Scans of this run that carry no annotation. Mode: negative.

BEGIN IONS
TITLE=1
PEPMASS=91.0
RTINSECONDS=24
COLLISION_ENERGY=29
90.9 999
89.9 93
END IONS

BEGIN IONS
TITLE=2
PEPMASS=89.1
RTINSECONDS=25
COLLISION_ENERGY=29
88.7 999
74.9 1
END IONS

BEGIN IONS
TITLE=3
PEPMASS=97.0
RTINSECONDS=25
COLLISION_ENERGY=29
96.8 999
52.7 35
END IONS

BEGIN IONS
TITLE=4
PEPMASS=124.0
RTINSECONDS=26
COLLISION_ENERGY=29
61.7 999
79.6 816
123.7 384
78.9 208
104.9 92
105.9 57
END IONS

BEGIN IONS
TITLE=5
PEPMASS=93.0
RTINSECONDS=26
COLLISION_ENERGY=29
92.9 999
91.9 56
END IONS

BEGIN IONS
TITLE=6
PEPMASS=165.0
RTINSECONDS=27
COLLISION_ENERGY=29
137.0 999
101.8 785
120.9 719
148.7 680
164.9 340
136.0 269
73.8 237
150.0 188
100.9 169
102.8 155
74.8 151
132.8 124
146.9 110
122.0 108
92.8 99
117.9 93
131.8 78
119.9 77
86.9 65
75.9 60
115.0 59
133.9 57
END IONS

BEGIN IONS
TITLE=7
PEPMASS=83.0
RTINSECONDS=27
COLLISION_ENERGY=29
82.8 999
END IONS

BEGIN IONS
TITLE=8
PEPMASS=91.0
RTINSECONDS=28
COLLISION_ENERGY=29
90.6 999
70.9 1
END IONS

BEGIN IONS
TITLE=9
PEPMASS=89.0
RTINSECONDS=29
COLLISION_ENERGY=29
88.8 999
71.0 3
END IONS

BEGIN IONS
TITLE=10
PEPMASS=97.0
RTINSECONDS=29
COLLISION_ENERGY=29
96.6 999
52.7 37
END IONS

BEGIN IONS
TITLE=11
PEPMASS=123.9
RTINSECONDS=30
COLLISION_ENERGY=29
61.7 999
79.5 784
123.8 447
104.7 67
59.8 41
103.8 32
END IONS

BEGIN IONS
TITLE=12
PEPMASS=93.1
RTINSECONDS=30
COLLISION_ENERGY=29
92.7 999
END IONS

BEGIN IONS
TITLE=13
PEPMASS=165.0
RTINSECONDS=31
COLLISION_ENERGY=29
136.9 999
101.9 894
120.7 755
148.9 644
136.2 595
74.6 313
147.0 298
73.8 240
133.0 232
100.9 226
165.0 188
75.7 187
102.8 186
145.8 159
135.0 157
86.6 125
92.8 110
134.0 107
132.0 95
149.9 94
91.8 83
83.7 75
END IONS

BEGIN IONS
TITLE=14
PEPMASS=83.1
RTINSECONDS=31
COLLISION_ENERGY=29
82.7 999
81.8 11
END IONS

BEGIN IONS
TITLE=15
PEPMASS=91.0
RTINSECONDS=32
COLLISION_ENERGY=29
90.8 999
71.0 1
58.9 1
END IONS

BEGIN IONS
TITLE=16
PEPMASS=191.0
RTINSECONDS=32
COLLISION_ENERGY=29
110.8 999
172.7 287
END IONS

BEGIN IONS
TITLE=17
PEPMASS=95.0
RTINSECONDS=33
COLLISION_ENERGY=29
94.8 999
85.7 94
63.7 55
58.8 46
86.8 14
END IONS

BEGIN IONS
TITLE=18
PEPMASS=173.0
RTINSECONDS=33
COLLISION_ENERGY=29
128.7 999
110.7 535
END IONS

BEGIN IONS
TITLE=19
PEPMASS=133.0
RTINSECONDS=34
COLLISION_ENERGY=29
132.8 999
114.9 131
87.0 5
END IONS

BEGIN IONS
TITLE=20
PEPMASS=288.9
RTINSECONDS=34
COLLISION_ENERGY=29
190.8 999
END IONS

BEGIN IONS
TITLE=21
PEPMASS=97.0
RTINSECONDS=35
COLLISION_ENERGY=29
96.6 999
END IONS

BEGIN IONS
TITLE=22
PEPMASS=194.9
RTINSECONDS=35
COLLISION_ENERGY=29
96.6 999
177.0 40
END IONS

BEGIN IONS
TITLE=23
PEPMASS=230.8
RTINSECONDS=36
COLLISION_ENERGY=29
132.8 999
96.7 448
END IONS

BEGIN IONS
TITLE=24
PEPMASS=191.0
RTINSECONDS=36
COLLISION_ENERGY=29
110.8 999
172.8 314
END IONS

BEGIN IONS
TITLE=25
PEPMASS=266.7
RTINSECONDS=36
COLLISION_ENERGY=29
132.9 999
END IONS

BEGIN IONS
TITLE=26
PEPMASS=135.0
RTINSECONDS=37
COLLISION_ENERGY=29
134.8 999
115.9 92
116.9 37
88.9 14
74.9 10
96.9 4
END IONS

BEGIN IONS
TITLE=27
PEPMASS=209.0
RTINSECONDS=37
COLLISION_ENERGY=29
190.9 999
146.0 120
134.8 102
132.9 45
131.8 44
164.8 41
END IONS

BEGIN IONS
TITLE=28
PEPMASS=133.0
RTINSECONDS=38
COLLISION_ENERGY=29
132.8 999
114.8 214
87.8 23
114.2 19
END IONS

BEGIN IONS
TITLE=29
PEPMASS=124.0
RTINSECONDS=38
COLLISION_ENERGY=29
61.7 999
79.7 766
123.8 179
END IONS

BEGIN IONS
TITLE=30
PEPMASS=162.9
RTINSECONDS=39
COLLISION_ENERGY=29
117.8 999
61.7 787
162.7 608
118.8 39
END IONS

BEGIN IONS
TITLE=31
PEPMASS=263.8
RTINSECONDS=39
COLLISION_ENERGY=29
162.9 999
218.7 181
END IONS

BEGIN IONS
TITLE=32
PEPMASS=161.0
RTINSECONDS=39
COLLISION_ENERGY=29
116.7 999
117.7 189
END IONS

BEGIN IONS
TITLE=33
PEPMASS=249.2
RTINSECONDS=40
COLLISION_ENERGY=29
147.0 999
204.9 456
161.8 268
203.6 171
162.8 117
164.9 100
136.9 96
187.0 96
230.8 94
144.9 86
186.0 75
148.4 73
149.1 58
126.1 52
220.2 38
123.6 34
END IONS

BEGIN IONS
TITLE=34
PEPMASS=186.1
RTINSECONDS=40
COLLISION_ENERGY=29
167.0 999
123.9 647
168.0 621
148.0 475
146.9 463
165.9 320
91.9 309
92.8 225
90.8 181
116.0 167
149.0 163
121.9 163
117.0 156
122.8 132
145.9 131
154.9 104
135.0 92
135.9 89
124.9 76
154.0 61
110.8 61
89.8 60
END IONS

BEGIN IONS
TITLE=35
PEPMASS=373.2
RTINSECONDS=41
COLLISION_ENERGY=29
185.9 999
185.1 388
310.9 78
124.0 61
184.2 46
167.0 43
187.1 39
310.3 31
END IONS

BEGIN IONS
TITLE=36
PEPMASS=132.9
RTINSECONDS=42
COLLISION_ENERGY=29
132.9 999
114.9 232
87.8 14
86.9 8
END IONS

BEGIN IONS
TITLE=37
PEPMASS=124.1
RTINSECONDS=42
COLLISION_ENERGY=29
61.6 999
79.8 527
123.9 124
79.2 120
104.9 43
78.6 33
END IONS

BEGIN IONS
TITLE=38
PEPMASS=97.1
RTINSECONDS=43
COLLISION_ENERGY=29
96.7 999
52.6 24
END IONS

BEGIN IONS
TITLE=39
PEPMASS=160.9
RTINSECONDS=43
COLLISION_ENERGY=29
116.8 999
END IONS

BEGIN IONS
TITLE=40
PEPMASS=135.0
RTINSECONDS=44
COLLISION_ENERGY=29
90.8 999
134.8 995
116.9 205
115.8 106
88.9 72
74.7 49
END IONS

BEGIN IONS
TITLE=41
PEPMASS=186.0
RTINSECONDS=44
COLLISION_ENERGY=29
167.0 999
167.9 523
148.0 441
123.8 431
147.0 353
165.9 330
91.8 216
123.0 184
92.9 172
100.7 168
90.8 164
146.0 132
115.8 126
116.9 117
148.9 113
121.9 113
124.9 110
154.7 83
115.0 79
141.0 75
135.8 66
89.9 59
END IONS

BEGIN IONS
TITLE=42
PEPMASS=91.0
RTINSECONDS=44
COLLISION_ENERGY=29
90.7 999
88.8 18
70.8 10
73.0 2
71.9 1
END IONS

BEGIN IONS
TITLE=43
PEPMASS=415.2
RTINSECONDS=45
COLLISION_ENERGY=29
179.0 999
234.9 983
253.0 671
305.0 510
160.9 351
287.0 315
142.9 282
397.1 281
263.1 262
220.9 201
323.2 200
124.9 127
130.9 101
245.1 59
184.9 49
388.9 40
235.9 38
306.1 37
414.9 36
352.3 36
254.0 36
166.9 35
END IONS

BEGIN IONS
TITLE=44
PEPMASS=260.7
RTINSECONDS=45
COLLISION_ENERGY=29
216.5 999
242.6 860
198.8 273
160.9 251
260.7 133
215.6 102
180.0 39
END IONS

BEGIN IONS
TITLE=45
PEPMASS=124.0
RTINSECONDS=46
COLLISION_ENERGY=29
61.8 999
79.7 693
123.7 199
78.6 32
END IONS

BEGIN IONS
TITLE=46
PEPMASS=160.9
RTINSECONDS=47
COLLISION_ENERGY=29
116.7 999
160.9 32
END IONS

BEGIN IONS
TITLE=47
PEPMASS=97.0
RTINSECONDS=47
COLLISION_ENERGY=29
96.7 999
52.6 21
END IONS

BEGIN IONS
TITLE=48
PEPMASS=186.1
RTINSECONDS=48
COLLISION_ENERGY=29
166.9 999
167.8 737
123.9 584
147.9 439
146.9 364
91.8 304
165.8 270
90.9 198
92.8 169
121.8 162
146.1 155
125.0 152
122.9 143
116.8 142
100.8 137
115.9 136
148.9 121
154.9 119
89.8 114
134.8 86
141.0 86
168.9 55
END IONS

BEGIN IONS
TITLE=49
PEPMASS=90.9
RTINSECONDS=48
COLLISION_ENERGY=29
90.7 999
88.7 15
70.9 5
END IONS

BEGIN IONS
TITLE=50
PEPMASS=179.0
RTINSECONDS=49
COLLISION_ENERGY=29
134.8 999
160.7 337
142.8 144
88.7 97
118.9 83
END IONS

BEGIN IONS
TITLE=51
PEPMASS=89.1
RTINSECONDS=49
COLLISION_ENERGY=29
88.8 999
87.9 354
END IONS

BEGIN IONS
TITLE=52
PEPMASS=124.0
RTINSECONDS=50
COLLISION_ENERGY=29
61.8 999
79.7 608
79.1 192
123.7 92
END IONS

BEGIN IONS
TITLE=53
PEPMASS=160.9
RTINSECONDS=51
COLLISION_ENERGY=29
116.6 999
END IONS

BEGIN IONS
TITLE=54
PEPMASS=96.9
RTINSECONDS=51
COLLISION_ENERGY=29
96.7 999
52.7 20
END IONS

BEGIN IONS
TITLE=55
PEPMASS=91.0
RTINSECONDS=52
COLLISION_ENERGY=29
90.7 999
73.1 1
78.9 1
END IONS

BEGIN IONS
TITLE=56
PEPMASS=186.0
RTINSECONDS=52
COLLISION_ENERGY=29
166.9 999
167.8 648
123.8 389
147.9 365
146.9 315
165.8 267
140.8 202
91.8 182
100.8 172
92.8 172
125.0 165
122.9 161
90.9 157
115.8 154
145.7 147
155.0 127
116.9 117
148.8 98
121.9 97
135.9 94
89.9 76
74.8 65
END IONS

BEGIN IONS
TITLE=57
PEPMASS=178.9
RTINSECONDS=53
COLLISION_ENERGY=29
134.8 999
161.1 181
142.9 86
118.8 62
88.8 57
160.4 35
END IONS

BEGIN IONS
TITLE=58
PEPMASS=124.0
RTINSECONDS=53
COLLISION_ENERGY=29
61.8 999
79.6 666
123.8 92
104.8 38
END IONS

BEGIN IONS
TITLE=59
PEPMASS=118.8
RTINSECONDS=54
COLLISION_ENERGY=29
118.9 999
74.8 417
100.7 272
73.6 152
58.7 74
89.8 63
91.0 39
END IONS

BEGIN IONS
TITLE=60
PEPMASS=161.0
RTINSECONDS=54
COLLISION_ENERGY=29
116.7 999
END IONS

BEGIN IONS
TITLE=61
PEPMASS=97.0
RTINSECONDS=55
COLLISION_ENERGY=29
96.7 999
52.8 27
END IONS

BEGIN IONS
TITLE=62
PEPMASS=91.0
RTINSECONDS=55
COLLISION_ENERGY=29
90.9 999
71.9 5
END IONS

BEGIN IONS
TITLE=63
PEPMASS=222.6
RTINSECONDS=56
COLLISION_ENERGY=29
178.7 999
178.0 195
222.9 160
205.0 72
208.9 39
195.2 37
206.0 32
222.2 31
END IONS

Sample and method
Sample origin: Nicotiana tabacum
Strain: White Burley
Method: LC-MS negative ion mode, Thermo LTQ
Material: leaf
Project: M-CMV infected Nicotiana tabacum
